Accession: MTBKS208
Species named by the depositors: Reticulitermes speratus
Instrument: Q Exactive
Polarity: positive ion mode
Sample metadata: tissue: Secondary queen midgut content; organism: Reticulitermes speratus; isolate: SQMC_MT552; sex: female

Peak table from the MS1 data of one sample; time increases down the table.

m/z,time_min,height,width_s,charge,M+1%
230.248,40.06,2.3e4,8,-,-
312.839,40.06,2.2e4,18,-,-
511.830,40.09,7.7e4,23,-,-
304.266,40.09,6.5e4,75,-,-
335.033,40.09,6.2e4,217,-,-
817.400,40.09,4.6e4,16,-,-
251.000,40.09,3.5e4,39,-,-
604.539,40.09,3.3e4,12,-,-
859.598,40.12,7.2e4,18,1,60
815.640,40.12,4.6e4,34,-,-
357.927,40.12,4.0e4,14,-,-
775.645,40.12,3.6e4,18,-,-
446.292,40.12,3.2e4,39,-,-
336.844,40.12,3.2e4,118,-,-
255.944,40.12,3.2e4,195,-,-
865.616,40.12,2.6e4,20,-,-
274.975,40.12,2.3e4,180,-,-
345.131,40.12,2.2e4,66,-,-
831.612,40.16,1.2e5,28,-,-
835.723,40.16,1.0e5,18,-,-
782.604,40.16,7.9e4,10,1,58
798.576,40.16,6.3e4,18,-,-
458.162,40.16,3.9e4,63,-,-
310.977,40.16,3.0e4,150,-,-
304.272,40.16,2.6e4,45,-,-
605.550,40.16,2.3e4,7,-,-
708.614,40.19,1.2e5,8,1,42
603.535,40.19,8.9e4,16,-,-
817.692,40.19,6.3e4,16,-,-
704.583,40.19,6.1e4,12,-,-
381.300,40.19,5.4e4,8,-,-
881.590,40.19,3.8e4,20,-,-
814.707,40.19,2.4e4,22,-,-
399.980,40.19,2.3e4,36,-,-
244.060,40.19,2.2e4,55,-,-
323.957,40.19,2.2e4,18,-,-
345.939,40.19,2.2e4,178,-,-
322.868,40.22,3.7e4,93,-,-
817.651,40.22,2.8e4,34,-,-
243.043,40.22,2.2e4,47,-,-
619.528,40.26,9.8e4,12,1,37
304.234,40.26,3.9e4,10,-,-
499.205,40.26,2.8e4,75,-,-
646.576,40.26,2.5e4,8,-,-
262.069,40.26,2.2e4,18,-,-
304.308,40.26,2.2e4,8,-,-
812.697,40.29,1.0e5,34,1,46
360.990,40.29,3.3e4,66,-,-
579.534,40.29,3.3e4,8,-,-
738.625,40.29,3.1e4,16,-,-
775.586,40.33,6.0e4,26,1,52
783.684,40.33,2.3e4,23,-,-
474.136,40.36,3.5e4,142,-,-
740.464,40.36,2.3e4,135,-,-
372.883,40.39,2.6e4,95,-,-
804.608,40.39,2.4e4,22,-,-
707.513,40.42,1.3e5,10,1,47
785.627,40.42,1.2e5,20,1,46
668.619,40.42,1.2e5,10,1,48
623.560,40.42,1.0e5,10,1,38
818.689,40.42,9.8e4,33,1,58
713.532,40.42,7.3e4,10,-,-
840.729,40.42,6.8e4,20,1,63
839.616,40.42,4.0e4,27,1,57
706.598,40.42,3.6e4,12,-,-
745.479,40.42,3.6e4,8,-,-
303.217,40.42,2.7e4,22,-,-
350.893,40.42,2.5e4,34,-,-
318.228,40.42,2.4e4,76,-,-
227.164,40.42,2.3e4,153,-,-
729.505,40.45,7.2e4,12,1,46
861.659,40.45,5.2e4,20,1,61
692.656,40.45,4.5e4,13,1,49
705.524,40.45,3.3e4,12,-,-
719.476,40.45,3.2e4,8,-,-
273.062,40.45,2.3e4,203,-,-
791.474,40.45,2.2e4,8,-,-
337.273,40.49,5.9e4,10,-,-
239.128,40.49,2.6e4,189,-,-
408.051,40.49,2.2e4,51,-,-
668.583,40.52,1.3e5,12,1,47
648.593,40.52,7.4e4,10,-,-
669.523,40.52,5.6e4,8,1,37
671.559,40.52,4.9e4,15,-,-
689.511,40.52,4.3e4,16,-,-
845.684,40.52,3.2e4,22,-,-
653.549,40.52,2.5e4,8,-,-
241.141,40.55,2.2e4,57,-,-
333.974,40.62,2.6e4,69,-,-
684.651,40.65,5.7e4,10,1,39
898.729,40.65,4.2e4,11,1,54
274.873,40.65,2.4e4,398,-,-
885.659,40.70,4.0e4,31,-,-
638.573,40.70,3.4e4,11,-,-
589.556,40.75,1.2e5,9,1,41
864.730,40.75,5.1e4,42,1,65
304.234,40.75,4.0e4,260,-,-
649.518,40.75,3.1e4,11,-,-
628.588,40.75,2.7e4,14,-,-
786.601,40.82,1.1e5,16,-,-
